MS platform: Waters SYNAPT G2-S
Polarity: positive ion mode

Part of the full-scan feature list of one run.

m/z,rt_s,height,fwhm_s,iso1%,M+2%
352.898,619,5.1e2,53,-,-
682.793,619,5.1e2,36,-,-
229.106,619,4.3e2,100,-,-
103.076,619,3.7e2,212,-,-
121.077,619,2.5e2,51,-,-
178.097,619,2.3e2,72,-,-
241.107,619,2.0e2,32,-,-
179.064,624,1.4e3,235,-,-
138.103,624,1.1e3,68,-,-
305.156,624,5.4e2,104,-,-
818.767,624,4.7e2,103,-,-
640.818,624,4.3e2,20,-,-
162.112,624,3.5e2,73,-,-
383.318,624,3.3e2,25,-,-
832.678,624,2.5e2,40,-,-
172.113,624,2.3e2,64,-,-
122.097,627,1.2e3,224,-,-
207.111,627,7.7e2,96,-,-
421.148,627,6.9e2,20,-,-
182.058,627,6.6e2,104,-,-
301.163,627,6.2e2,120,-,-
557.098,627,6.2e2,44,-,-
215.090,627,6.0e2,112,-,-
266.842,627,3.9e2,28,-,-
164.144,627,2.8e2,48,-,-
181.096,627,2.8e2,67,-,-
127.087,627,2.7e2,84,-,-
269.137,627,2.4e2,81,-,-
181.134,627,2.2e2,31,-,-
221.074,627,2.0e2,49,-,-
245.100,630,1.0e3,155,-,-
532.846,630,5.1e2,31,-,-
179.119,630,4.7e2,84,-,-
489.194,630,4.2e2,64,-,-
366.141,630,3.7e2,68,-,-
164.129,630,2.9e2,67,-,-
514.874,635,8.0e2,48,-,-
333.153,635,5.4e2,64,-,-
734.807,635,5.3e2,91,-,-
698.774,635,4.1e2,43,-,-
244.924,635,4.0e2,92,-,-
634.876,635,4.0e2,51,-,-
222.850,635,3.6e2,88,-,-
593.220,635,3.5e2,204,-,-
368.426,635,3.4e2,33,-,-
118.066,635,3.4e2,123,-,-
277.105,635,3.3e2,84,-,-
104.071,635,3.1e2,52,-,-
454.831,635,3.0e2,51,-,-
232.171,635,2.9e2,59,-,-
600.839,635,1.7e2,48,-,-
175.132,639,5.9e2,108,-,-
546.824,639,5.0e2,44,-,-
391.158,639,4.9e2,25,-,-
435.170,639,3.7e2,159,-,-
204.124,639,3.3e2,41,-,-
250.867,639,3.1e2,36,-,-
251.125,639,2.8e2,31,-,-
579.264,639,2.2e2,35,-,-
113.072,639,1.9e2,67,-,-
553.382,643,1.2e3,13,69,-
315.178,643,7.6e2,244,-,-
452.832,643,4.6e2,79,-,-
166.135,643,3.1e2,161,-,-
464.859,643,2.9e2,112,-,-
399.249,643,2.5e2,31,-,-
606.782,643,2.5e2,48,-,-
177.103,643,2.3e2,40,-,-
120.082,643,1.9e2,24,-,-
257.136,647,1.1e3,239,-,-
136.049,647,3.3e2,252,-,-
182.191,647,3.3e2,69,-,-
192.151,647,2.7e2,20,-,-
565.235,647,2.6e2,64,-,-
640.821,647,2.1e2,20,-,-
338.342,652,8.2e2,12,-,-
367.153,652,5.7e2,20,-,-
366.238,652,3.1e2,31,-,-
181.118,652,2.8e2,72,-,-
133.065,655,4.8e2,33,-,-
153.114,655,4.7e2,156,-,-
258.279,655,4.0e2,164,-,-
126.091,655,3.6e2,52,-,-
430.240,655,3.4e2,81,-,-
504.845,655,3.0e2,39,-,-
184.111,655,2.7e2,28,-,-
221.163,655,2.6e2,28,-,-
166.951,655,2.2e2,20,-,-
719.525,655,2.1e2,23,-,-
817.660,658,4.1e2,43,-,-
612.183,658,3.7e2,95,-,-
420.883,658,3.2e2,69,-,-
824.712,658,1.7e2,44,-,-
766.761,663,4.2e2,128,-,-
276.873,663,4.0e2,56,-,-
240.003,663,3.0e2,172,-,-
681.274,663,2.8e2,67,-,-
329.190,663,2.8e2,33,-,-
350.267,663,2.2e2,44,-,-
328.885,663,2.0e2,52,-,-
147.092,667,5.4e2,72,-,-
445.168,667,3.6e2,140,-,-
317.050,667,3.2e2,72,-,-
241.178,667,2.9e2,52,-,-
194.129,667,2.8e2,101,-,-
259.148,667,2.3e2,36,-,-
520.819,667,1.9e2,41,-,-
611.923,671,5.0e2,16,-,-
239.150,671,2.8e2,33,-,-
175.099,671,2.7e2,44,-,-
287.147,671,2.6e2,88,-,-
177.139,671,2.6e2,36,-,-
329.156,671,2.4e2,44,-,-
175.124,671,2.3e2,52,-,-
421.147,675,7.9e2,207,-,-
164.119,675,7.3e2,64,-,-
630.789,675,3.5e2,35,-,-
201.111,675,3.5e2,64,-,-
204.126,675,3.5e2,84,-,-
245.139,675,3.4e2,87,-,-
241.106,675,3.1e2,20,-,-
438.857,675,2.8e2,92,-,-
181.134,675,2.6e2,36,-,-
273.132,675,1.7e2,23,-,-
285.130,679,4.5e2,80,-,-
167.119,679,4.3e2,56,-,-
259.116,679,3.8e2,140,-,-
174.102,679,3.7e2,148,-,-
204.150,679,2.9e2,36,-,-
358.150,679,2.7e2,48,-,-
818.776,683,5.4e2,64,-,-
292.073,683,4.0e2,87,-,-
637.243,683,3.7e2,28,-,-
138.092,683,3.5e2,120,-,-
441.108,683,2.0e2,36,-,-
832.695,683,1.9e2,31,-,-
373.121,686,1.1e3,36,17,-
192.114,686,4.6e2,84,-,-
818.670,686,4.4e2,92,-,-
724.778,686,3.7e2,92,-,-
164.144,686,2.7e2,52,-,-
352.897,686,2.7e2,64,-,-
684.797,686,2.6e2,72,-,-
361.244,686,2.4e2,48,-,-
683.290,686,1.7e2,31,-,-
357.148,691,1.0e3,39,-,-
734.815,691,6.3e2,48,-,-
640.445,691,6.0e2,16,84,-
509.200,691,4.2e2,59,-,-
141.103,691,3.9e2,112,-,-
425.134,691,3.4e2,36,-,-
189.052,691,3.3e2,140,-,-
338.286,691,2.7e2,28,-,-
255.978,691,2.6e2,36,-,-
176.081,691,2.1e2,56,-,-
218.108,694,5.3e2,157,-,-
402.354,694,4.1e2,35,-,-
672.768,694,3.2e2,75,-,-
179.129,694,3.0e2,132,-,-
165.049,694,3.0e2,139,-,-
266.841,694,2.9e2,60,-,-
289.154,694,2.9e2,28,-,-
228.233,694,2.4e2,39,-,-
302.078,694,2.3e2,112,-,-
621.273,694,1.8e2,20,-,-
333.095,699,1.3e3,202,-,-
139.124,699,6.5e2,131,-,-
469.327,699,3.9e2,21,-,-
355.152,699,3.9e2,16,-,-
400.217,699,2.8e2,84,-,-
152.107,699,2.4e2,67,-,-
199.095,699,2.2e2,52,-,-
845.696,703,6.5e2,116,33,-
803.647,703,5.2e2,95,-,-
505.167,703,4.2e2,191,-,-
126.087,703,3.7e2,44,-,-
100.957,703,3.5e2,107,-,-
286.952,703,2.4e2,28,-,-
417.114,703,2.1e2,48,-,-
152.063,703,1.9e2,43,-,-
332.330,707,6.8e2,44,-,-
389.094,707,5.9e2,43,-,-
782.728,707,3.6e2,60,-,-
634.878,707,3.1e2,35,-,-
573.224,707,2.5e2,33,-,-
166.122,707,2.4e2,28,-,-
191.093,707,2.2e2,33,-,-
156.082,707,2.1e2,36,-,-
779.151,711,1.2e3,20,61,47
558.094,711,4.1e2,87,-,-
329.229,711,2.3e2,35,-,-
353.077,711,2.0e2,41,-,-
349.186,711,1.6e2,31,-,-
758.221,714,6.8e2,28,-,-
779.138,714,3.5e2,28,-,-
493.225,714,2.6e2,56,-,-
588.808,714,2.6e2,107,-,-
164.107,719,3.6e2,56,-,-
163.123,719,3.4e2,41,-,-
740.752,719,3.1e2,135,-,-
489.193,719,2.9e2,112,-,-
747.559,719,2.6e2,20,-,-
126.111,719,2.2e2,52,-,-
161.108,722,4.7e2,92,-,-
355.287,722,4.1e2,21,-,-
214.111,722,2.9e2,33,-,-
786.816,722,2.4e2,43,-,-
369.298,722,2.0e2,28,-,-
259.094,722,2.0e2,48,-,-
191.155,722,1.5e2,28,-,-
682.800,727,6.0e2,28,-,-
174.082,727,5.0e2,75,-,-
114.092,727,4.8e2,23,-,-
178.159,727,3.0e2,95,-,-
380.898,727,3.0e2,159,-,-
768.758,727,2.7e2,28,-,-
216.837,727,2.6e2,56,-,-
285.133,727,2.4e2,48,-,-
798.708,727,2.1e2,31,-,-
357.153,727,2.1e2,36,-,-
193.144,727,1.7e2,31,-,-
750.778,730,6.0e2,33,-,-
468.805,730,4.3e2,71,-,-
179.119,730,3.3e2,72,-,-
393.297,730,3.2e2,88,-,-
192.910,730,2.9e2,75,-,-
819.670,730,2.8e2,75,-,-
158.097,735,9.0e2,236,-,-
818.678,735,3.7e2,59,-,-
207.123,735,3.5e2,33,-,-
804.656,735,3.4e2,107,-,-
391.155,735,2.4e2,28,-,-
385.292,735,2.3e2,103,-,-
180.081,735,1.6e2,28,-,-
377.213,739,3.4e2,36,-,-
184.112,739,3.0e2,52,-,-
150.092,739,2.7e2,71,-,-
113.072,739,2.5e2,48,-,-
269.136,739,2.4e2,28,-,-
844.681,739,2.3e2,28,-,-
742.751,739,2.1e2,28,-,-
817.661,742,6.3e2,41,-,-
449.199,742,4.3e2,67,-,-
356.192,742,3.5e2,100,-,-
127.087,742,2.5e2,56,-,-
257.099,742,2.4e2,116,-,-
734.814,747,5.0e2,31,-,-
229.103,747,3.8e2,41,-,-
587.245,747,3.7e2,48,-,-
787.582,747,3.5e2,64,59,-
350.267,747,3.5e2,59,-,-
313.236,747,3.0e2,59,-,-
289.155,747,2.6e2,87,-,-
266.843,747,2.5e2,84,-,-
595.236,747,2.5e2,20,-,-
231.099,747,2.4e2,41,-,-
444.245,747,2.3e2,36,-,-
140.083,747,2.3e2,48,-,-
259.903,747,2.2e2,33,-,-
363.103,747,1.8e2,39,-,-
138.103,750,1.2e3,172,-,-
831.690,750,5.5e2,52,-,-
761.570,750,5.2e2,23,48,-
271.150,750,4.8e2,48,-,-
191.119,750,4.0e2,31,-,-
136.022,750,3.9e2,35,-,-
832.683,750,3.7e2,56,-,-
177.104,750,2.7e2,21,-,-
164.144,750,2.5e2,56,-,-
177.139,750,2.3e2,52,-,-
377.121,755,1.1e3,200,-,-
766.751,755,6.1e2,103,-,-
188.119,755,5.7e2,23,-,-
280.097,755,4.4e2,131,-,-
430.386,755,3.0e2,48,-,-
847.700,755,2.1e2,51,-,-
218.129,755,1.9e2,36,-,-
354.284,758,6.1e2,215,-,-
181.115,758,3.4e2,52,-,-
232.170,758,3.2e2,79,-,-
437.204,758,2.4e2,31,-,-
611.192,758,2.4e2,36,-,-
152.022,758,2.2e2,72,-,-
200.119,758,1.5e2,28,-,-
538.162,763,1.1e3,12,-,-
483.178,763,8.6e2,28,-,-
467.204,763,7.3e2,20,-,-
402.359,763,5.1e2,64,-,-
240.004,763,5.0e2,56,-,-
153.103,763,4.1e2,103,-,-
203.130,763,4.1e2,76,-,-
192.113,763,3.9e2,39,-,-
229.106,763,3.5e2,52,-,-
138.092,763,3.1e2,80,-,-
155.155,763,3.0e2,148,-,-
191.154,763,3.0e2,36,-,-
646.759,763,2.3e2,35,-,-
123.092,766,1.6e3,224,-,-
499.150,766,4.0e2,24,-,-
167.094,766,2.5e2,56,-,-
289.069,770,8.7e2,92,-,-
259.115,770,3.9e2,79,-,-
461.142,770,3.0e2,159,-,-
417.116,770,2.8e2,59,-,-
153.067,770,2.7e2,48,-,-
182.129,770,2.2e2,31,-,-
132.081,770,2.0e2,48,-,-
845.702,775,6.0e2,71,-,-
139.098,775,5.0e2,112,-,-
274.170,775,4.8e2,192,-,-
133.077,775,3.9e2,224,-,-
174.090,775,3.7e2,51,-,-
135.092,775,3.6e2,59,-,-
135.003,775,3.3e2,156,-,-
549.194,775,3.1e2,107,-,-
181.096,775,2.9e2,75,-,-
376.259,775,2.7e2,87,-,-
373.224,775,2.6e2,41,-,-
284.331,775,2.0e2,36,-,-
150.103,778,9.5e2,91,-,-
803.651,778,7.3e2,40,-,-
177.114,778,5.5e2,108,-,-
332.331,778,5.5e2,49,-,-
227.126,778,4.2e2,61,-,-
100.076,778,2.3e2,69,-,-
137.108,783,1.0e3,236,-,-
789.635,783,3.6e2,171,-,-
255.121,783,3.5e2,84,-,-
304.299,783,2.6e2,36,-,-
202.135,783,2.3e2,92,-,-
111.092,786,1.2e3,224,-,-
271.152,786,8.2e2,56,-,-
165.140,786,4.6e2,245,-,-
832.689,786,4.4e2,28,77,-
191.130,786,4.4e2,48,-,-
194.130,786,4.2e2,71,-,-
435.164,786,3.0e2,36,-,-
232.156,786,2.7e2,25,-,-
378.124,786,2.4e2,49,-,-
109.077,791,1.0e3,227,-,-
405.173,791,1.0e3,24,-,-
381.107,791,5.9e2,40,-,-
193.133,791,5.4e2,28,-,-
245.136,791,5.3e2,51,-,-
178.098,791,4.8e2,20,-,-
168.113,791,4.6e2,44,-,-
631.276,791,4.3e2,28,-,-
430.244,791,3.8e2,72,-,-
639.262,791,3.3e2,120,-,-
107.968,791,2.9e2,25,-,-
403.110,794,1.6e3,17,-,-
107.061,794,9.9e2,25,-,-
162.103,794,9.8e2,68,-,-
139.915,794,9.6e2,20,-,-
290.075,794,9.4e2,77,-,-
164.129,794,8.8e2,20,-,-
479.850,794,8.7e2,15,-,-
233.078,794,8.6e2,112,-,-
339.158,794,8.6e2,17,-,-
463.877,794,8.3e2,20,-,-
176.119,794,8.1e2,72,-,-
259.916,794,7.1e2,15,-,-
599.848,794,6.5e2,17,-,-
767.774,794,6.3e2,12,-,-
292.073,794,5.8e2,64,-,-
249.049,794,5.2e2,84,-,-
187.096,794,4.8e2,23,-,-
447.901,794,4.4e2,33,-,-
699.787,794,4.3e2,28,-,-
609.258,794,4.2e2,23,-,-
683.806,794,3.9e2,25,-,-
305.156,794,3.5e2,140,-,-
291.863,794,2.9e2,64,-,-
620.753,794,2.8e2,51,-,-
362.149,794,2.5e2,31,-,-
232.897,798,1.5e3,17,-,-
248.871,798,1.5e3,17,-,-
264.845,798,1.3e3,20,-,-
782.731,798,1.2e3,12,-,-
452.835,798,1.2e3,12,-,-
384.844,798,1.1e3,20,-,-
112.896,798,1.1e3,44,-,-
630.783,798,1.1e3,17,-,-
480.834,798,1.1e3,25,-,-
520.820,798,1.0e3,12,-,-
206.886,798,9.1e2,20,-,-
266.841,798,7.8e2,12,-,-
355.132,798,7.6e2,17,-,-
114.894,798,7.5e2,25,-,-
426.823,798,7.3e2,33,-,-
714.742,798,7.2e2,17,-,-
756.729,798,7.0e2,12,-,-
604.779,798,6.7e2,12,-,-
108.081,798,6.6e2,20,-,-
400.820,798,6.5e2,20,-,-
824.718,798,6.3e2,17,-,-
234.894,798,6.1e2,24,-,-
672.766,798,5.9e2,33,-,-
536.792,798,5.8e2,17,-,-
667.828,798,5.6e2,17,-,-
